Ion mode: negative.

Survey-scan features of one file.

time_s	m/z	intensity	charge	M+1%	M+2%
768	118.924	1.1e1	-	-	-
768	143.991	6.8e0	-	-	-
768	309.171	2.1e1	-	-	-
769	207.830	7.1e0	-	-	-
769	165.859	3.0e0	-	-	-
770	135.888	6.1e0	-	-	-
770	144.920	6.1e0	-	-	-
771	312.164	1.1e1	-	-	-
771	206.973	1.4e1	-	-	-
772	136.887	2.3e1	-	-	-
772	325.180	1.7e1	-	-	-
772	118.990	1.1e1	-	-	-
772	164.831	7.1e0	-	-	-
772	117.925	3.2e1	-	-	-
772	182.859	9.1e0	-	-	-
773	309.166	2.9e1	-	-	-
773	195.808	2.7e1	-	-	-
774	144.908	6.1e0	-	-	-
774	103.918	5.1e0	-	-	-
775	134.892	3.3e1	-	-	-
777	137.006	3.1e1	-	-	-
777	184.866	6.1e0	-	-	-
777	178.863	5.7e0	-	-	-
777	172.827	3.0e1	-	-	-
777	141.867	1.0e1	-	-	-
778	161.864	1.2e1	-	-	-
778	405.260	3.3e1	-	-	-
778	174.824	1.8e1	-	-	-
779	216.849	1.0e1	-	-	-
779	134.895	2.6e1	-	-	-
779	102.947	1.2e1	-	-	-
779	401.802	8.1e0	-	-	-
779	153.867	8.1e0	-	-	-
779	274.778	6.1e0	-	-	-
780	112.984	1.1e1	-	-	-
780	180.883	5.1e0	-	-	-
780	162.977	1.1e1	-	-	-
780	118.901	8.1e0	-	-	-
780	713.191	7.6e0	-	-	-
781	170.829	3.1e1	-	-	-
781	405.266	2.5e1	-	-	-
781	406.256	1.0e1	-	-	-
782	134.890	4.2e1	-	-	-
782	135.892	8.1e0	-	-	-
782	117.928	2.8e1	-	-	-
783	172.830	3.6e1	-	-	-
783	195.812	2.0e1	-	-	-
783	518.955	1.1e1	-	-	-
783	293.178	9.5e0	-	-	-
783	848.478	4.1e0	-	-	-
783	206.831	7.8e0	-	-	-
784	263.159	2.6e1	-	-	-
784	164.831	7.1e0	-	-	-
784	168.838	2.3e1	-	-	-
784	125.932	1.3e1	-	-	-
784	113.924	7.1e0	-	-	-
784	144.925	6.1e0	-	-	-
785	136.890	1.9e1	-	-	-
785	187.861	5.1e0	-	-	-
785	217.859	4.1e0	-	-	-
786	160.839	2.2e1	-	-	-
786	127.872	1.3e1	-	-	-
786	325.176	1.5e1	-	-	-
786	183.008	1.1e1	-	-	-
786	128.930	7.4e0	-	-	-
787	339.204	1.0e1	-	-	-
788	183.012	9.5e0	-	-	-
788	134.986	8.1e0	-	-	-
788	168.832	2.4e1	-	-	-
788	114.933	1.5e1	-	-	-
789	118.924	1.2e1	-	-	-
790	125.927	2.1e1	-	-	-
790	112.985	1.1e1	-	-	-
790	159.873	1.0e1	-	-	-
790	198.863	6.1e0	-	-	-
791	637.136	7.1e0	-	-	-
792	206.975	1.1e1	-	-	-
792	137.007	2.9e1	-	-	-
792	162.834	1.6e1	-	-	-
792	381.228	8.1e0	-	-	-
793	405.258	3.5e1	-	-	-
793	145.923	5.1e0	-	-	-
793	316.858	4.1e0	-	-	-
793	199.807	1.0e1	-	-	-
793	264.163	8.3e0	-	-	-
794	118.992	7.1e0	-	-	-
794	120.901	4.1e0	-	-	-
794	203.839	4.1e0	-	-	-
794	134.893	3.3e1	-	-	-
794	103.921	4.1e0	-	-	-
795	125.925	1.6e1	-	-	-
795	199.800	1.2e1	-	-	-
795	136.889	1.5e1	-	-	-
796	134.982	9.1e0	-	-	-
796	172.832	2.9e1	-	-	-
796	135.896	6.1e0	-	-	-
797	405.265	3.3e1	-	-	-
797	118.928	8.1e0	-	-	-
797	117.924	2.1e1	-	-	-
797	197.851	8.9e0	-	-	-
798	114.929	1.1e1	-	-	-
799	199.854	2.4e1	-	-	-
799	160.837	1.7e1	-	-	-
799	195.805	1.3e1	-	-	-
799	216.851	1.4e1	-	-	-
799	732.604	3.0e0	-	-	-
800	168.835	3.3e1	-	-	-
801	125.921	1.6e1	-	-	-
801	112.981	1.2e1	-	-	-
801	114.935	1.3e1	-	-	-
802	117.928	3.6e1	-	-	-
802	518.965	6.1e0	-	-	-
802	162.839	2.3e1	-	-	-
803	136.887	1.9e1	-	-	-
803	100.931	4.4e1	-	-	-
803	117.925	3.6e1	-	-	-
804	353.208	1.0e1	-	-	-
804	182.865	8.1e0	-	-	-
804	170.832	4.3e1	-	-	-
804	713.154	1.1e1	-	-	-
805	160.839	1.9e1	-	-	-
805	263.161	1.8e1	-	-	-
805	125.876	1.3e1	-	-	-
805	162.980	5.1e0	-	-	-
805	172.831	4.1e1	-	-	-
805	421.214	1.1e1	-	-	-
806	136.895	1.9e1	-	-	-
806	113.922	9.1e0	-	-	-
807	112.985	1.3e1	-	-	-
807	161.861	1.8e1	-	-	-
807	162.845	1.3e1	-	-	-
807	326.178	9.3e0	-	-	-
808	125.929	2.1e1	-	-	-
808	325.175	1.9e1	-	-	-
808	153.867	7.1e0	-	-	-
808	142.941	3.0e0	-	-	-
809	180.860	9.1e0	-	-	-
809	421.225	8.5e0	-	-	-
809	151.869	4.1e0	-	-	-
809	165.865	4.1e0	-	-	-
809	219.846	4.1e0	-	-	-
810	134.891	4.2e1	-	-	-
810	123.903	7.0e0	-	-	-
810	207.837	1.1e1	-	-	-
811	112.982	1.1e1	-	-	-
811	466.310	4.1e0	-	-	-
812	117.924	2.6e1	-	-	-
812	311.160	2.4e1	-	-	-
812	113.925	7.4e0	-	-	-
812	103.917	4.1e0	-	-	-
812	172.827	3.3e1	-	-	-
812	199.850	2.2e1	-	-	-
812	542.719	5.1e0	-	-	-
813	118.923	1.0e1	-	-	-
813	162.838	2.2e1	-	-	-
813	161.861	1.4e1	-	-	-
813	160.845	1.2e1	-	-	-
814	172.832	3.5e1	-	-	-
814	114.934	1.5e1	-	-	-
814	326.186	5.1e0	-	-	-
814	158.931	5.1e0	-	-	-
815	125.876	1.3e1	-	-	-
815	112.982	1.1e1	-	-	-
815	180.858	1.0e1	-	-	-
815	206.975	9.9e0	-	-	-
816	486.280	2.6e1	-	-	-
816	206.971	8.1e0	-	-	-
816	150.899	3.0e0	-	-	-
816	170.831	3.9e1	-	-	-
817	114.930	1.3e1	-	-	-
818	405.263	4.6e1	-	-	-
818	136.886	2.2e1	-	-	-
818	421.213	9.1e0	-	-	-
819	118.929	1.7e1	-	-	-
819	178.856	9.9e0	-	-	-
819	715.173	6.1e0	-	-	-
819	170.835	4.4e1	-	-	-
819	200.848	2.1e1	-	-	-
820	144.921	1.3e1	-	-	-
820	207.838	5.1e0	-	-	-
820	126.929	5.1e0	-	-	-
821	686.529	4.1e0	-	-	-
821	925.208	7.1e0	-	-	-
822	160.841	1.6e1	-	-	-
822	197.804	1.3e1	-	-	-
822	127.871	7.1e0	-	-	-
822	134.983	4.1e0	-	-	-
823	136.889	2.2e1	-	-	-
823	405.257	3.8e1	-	-	-
823	102.946	1.3e1	-	-	-
825	200.850	1.5e1	-	-	-
825	123.901	9.1e0	-	-	-
825	174.824	2.4e1	-	-	-
825	162.837	1.9e1	-	-	-
826	183.010	8.1e0	-	-	-
826	168.833	2.2e1	-	-	-
826	174.828	1.7e1	-	-	-
827	170.831	4.2e1	-	-	-
827	114.935	1.7e1	-	-	-
827	101.933	1.8e1	-	-	-
827	112.980	1.3e1	-	-	-
827	293.175	1.3e1	-	-	-
827	126.931	5.1e0	-	-	-
828	217.844	3.0e0	-	-	-
828	637.149	6.1e0	-	-	-
829	263.162	1.2e1	-	-	-
829	339.192	1.1e1	-	-	-
829	344.848	7.1e0	-	-	-
830	172.827	3.4e1	-	-	-
830	159.866	1.2e1	-	-	-
830	125.867	7.1e0	-	-	-
830	160.843	1.4e1	-	-	-
830	201.849	8.9e0	-	-	-
831	102.933	1.1e1	-	-	-
831	113.929	9.1e0	-	-	-
831	176.859	7.3e0	-	-	-
831	713.179	1.2e1	-	-	-
831	135.895	9.2e0	-	-	-
831	637.135	7.3e0	-	-	-
831	118.994	4.1e0	-	-	-
832	137.004	1.8e1	-	-	-
832	465.301	1.1e1	-	-	-
832	164.840	5.0e0	-	-	-
833	321.207	9.1e0	-	-	-
833	163.869	8.6e0	-	-	-
833	169.872	6.1e0	-	-	-
833	210.830	4.1e0	-	-	-
833	263.156	1.1e1	-	-	-
834	172.831	3.5e1	-	-	-
834	113.922	8.1e0	-	-	-
834	199.805	6.8e0	-	-	-
834	153.871	6.1e0	-	-	-
835	101.928	8.7e0	-	-	-
835	341.728	5.1e0	-	-	-
835	409.263	5.1e0	-	-	-
835	174.829	2.4e1	-	-	-
835	353.203	1.7e1	-	-	-
835	683.459	1.6e1	-	-	-
836	199.851	3.4e1	-	-	-
836	101.932	1.6e1	-	-	-
836	486.277	1.6e1	-	-	-
836	312.724	4.1e0	-	-	-
836	200.851	1.8e1	-	-	-
836	114.931	1.5e1	-	-	-
836	709.463	7.1e0	-	-	-
836	206.967	4.1e0	-	-	-
837	117.926	3.8e1	-	-	-
837	710.486	4.1e0	-	-	-
837	199.847	3.2e1	-	-	-
838	104.924	5.1e0	-	-	-
838	339.190	7.1e0	-	-	-
839	114.938	1.9e1	-	-	-
839	216.852	1.5e1	-	-	-
839	162.835	1.3e1	-	-	-
839	113.925	1.2e1	-	-	-
839	176.862	8.1e0	-	-	-
839	290.784	4.3e0	-	-	-
839	161.866	1.2e1	-	-	-
839	195.807	1.1e1	-	-	-
839	263.165	1.0e1	-	-	-
839	123.898	5.5e0	-	-	-
840	134.894	4.9e1	-	-	-
840	184.864	1.1e1	-	-	-
840	102.930	1.0e1	-	-	-
840	112.986	7.6e0	-	-	-
840	136.889	2.3e1	-	-	-
841	101.934	1.4e1	-	-	-
842	584.582	4.1e0	-	-	-
842	208.825	1.1e1	-	-	-
842	102.945	9.1e0	-	-	-
843	168.833	2.2e1	-	-	-
843	486.280	1.2e1	-	-	-
843	206.978	5.1e0	-	-	-
844	174.828	2.0e1	-	-	-
844	144.921	1.6e1	-	-	-
844	134.892	4.5e1	-	-	-
844	469.210	6.1e0	-	-	-
845	160.842	1.5e1	-	-	-
845	125.867	6.1e0	-	-	-
845	1001.226	5.1e0	-	-	-
845	119.909	4.1e0	-	-	-
846	172.830	3.3e1	-	-	-
846	293.173	1.5e1	-	-	-
846	127.869	1.0e1	-	-	-
846	170.832	5.0e1	-	-	-
846	197.800	1.5e1	-	-	-
846	112.982	1.3e1	-	-	-
846	429.268	8.1e0	-	-	-
847	405.260	3.7e1	-	-	-
847	137.007	1.9e1	-	-	-
847	272.788	1.1e1	-	-	-
848	485.279	2.6e1	-	-	-
848	977.206	4.1e0	-	-	-
849	168.834	2.9e1	-	-	-
849	125.928	1.7e1	-	-	-
849	183.853	5.1e0	-	-	-
849	117.924	4.0e1	-	-	-
849	486.270	1.8e1	-	-	-
849	210.820	8.1e0	-	-	-
850	353.196	1.6e1	-	-	-
850	154.946	5.1e0	-	-	-
851	137.004	2.4e1	-	-	-
851	114.933	1.8e1	-	-	-
851	118.927	1.4e1	-	-	-
851	265.136	9.1e0	-	-	-
852	787.493	6.1e0	-	-	-
852	790.201	5.1e0	-	-	-
853	136.890	2.3e1	-	-	-
853	168.836	2.1e1	-	-	-
853	197.857	1.1e1	-	-	-
853	141.937	5.1e0	-	-	-
853	293.179	1.5e1	-	-	-
853	465.304	1.0e1	-	-	-
853	132.899	7.4e0	-	-	-
854	117.922	3.2e1	-	-	-
854	199.850	2.7e1	-	-	-
855	200.852	2.1e1	-	-	-
855	308.755	7.6e0	-	-	-
855	101.931	1.4e1	-	-	-
856	113.926	2.0e1	-	-	-
856	197.807	1.5e1	-	-	-
856	159.869	8.1e0	-	-	-
857	112.985	1.5e1	-	-	-
857	127.869	6.1e0	-	-	-
857	172.833	3.4e1	-	-	-
857	405.253	3.2e1	-	-	-
857	170.837	3.1e1	-	-	-
857	118.925	1.4e1	-	-	-
857	206.970	5.1e0	-	-	-
858	293.172	1.8e1	-	-	-
858	274.787	1.0e1	-	-	-
858	197.853	9.1e0	-	-	-
859	162.841	1.1e1	-	-	-
859	217.853	3.0e0	-	-	-
859	174.863	2.0e1	-	-	-
859	711.442	4.1e0	-	-	-
860	137.008	1.9e1	-	-	-
860	160.847	7.3e0	-	-	-
860	339.202	7.9e0	-	-	-
861	114.930	1.2e1	-	-	-
861	713.166	1.5e1	-	-	-
861	714.178	1.0e1	-	-	-
862	683.446	2.1e1	-	-	-
862	161.865	1.2e1	-	-	-
862	118.897	1.1e1	-	-	-
862	136.893	2.8e1	-	-	-
862	113.922	1.8e1	-	-	-
862	180.864	1.5e1	-	-	-
863	114.935	1.8e1	-	-	-
863	132.872	6.3e0	-	-	-
864	137.003	1.6e1	-	-	-
864	153.869	1.0e1	-	-	-
866	137.007	1.7e1	-	-	-
866	174.827	1.4e1	-	-	-
867	172.829	3.8e1	-	-	-
867	113.926	1.4e1	-	-	-
867	125.897	6.1e0	-	-	-
868	200.854	3.3e1	-	-	-
868	112.982	1.2e1	-	-	-
868	429.784	8.1e0	-	-	-
869	925.234	1.0e1	-	-	-
870	104.925	5.1e0	-	-	-
870	144.918	2.8e1	-	-	-
870	101.929	1.9e1	-	-	-
870	421.227	1.9e1	-	-	-
870	326.186	1.3e1	-	-	-
871	485.280	3.3e1	-	-	-
871	189.858	1.1e1	-	-	-
871	112.986	1.8e1	-	-	-
871	161.863	1.0e1	-	-	-
872	120.900	5.1e0	-	-	-
872	117.924	3.8e1	-	-	-
872	123.904	9.1e0	-	-	-
873	208.824	1.5e1	-	-	-
874	125.927	2.4e1	-	-	-
874	293.181	1.9e1	-	-	-
876	197.857	7.9e0	-	-	-
876	117.927	3.8e1	-	-	-
876	159.868	7.9e0	-	-	-
877	144.920	2.4e1	-	-	-
877	656.405	2.2e1	-	-	-
878	114.934	2.0e1	-	-	-
878	178.859	8.1e0	-	-	-
878	341.717	8.1e0	-	-	-
878	141.926	5.1e0	-	-	-
879	485.271	3.5e1	-	-	-
879	102.939	1.6e1	-	-	-
879	163.864	1.1e1	-	-	-
879	136.891	3.1e1	-	-	-
879	925.233	1.0e1	-	-	-
879	321.206	9.3e0	-	-	-
880	293.175	1.9e1	-	-	-
880	208.830	1.2e1	-	-	-
880	410.242	1.0e1	-	-	-
880	101.928	1.6e1	-	-	-
881	405.260	3.7e1	-	-	-
881	164.843	5.1e0	-	-	-
882	274.785	1.3e1	-	-	-
882	120.896	7.1e0	-	-	-
882	199.852	3.7e1	-	-	-
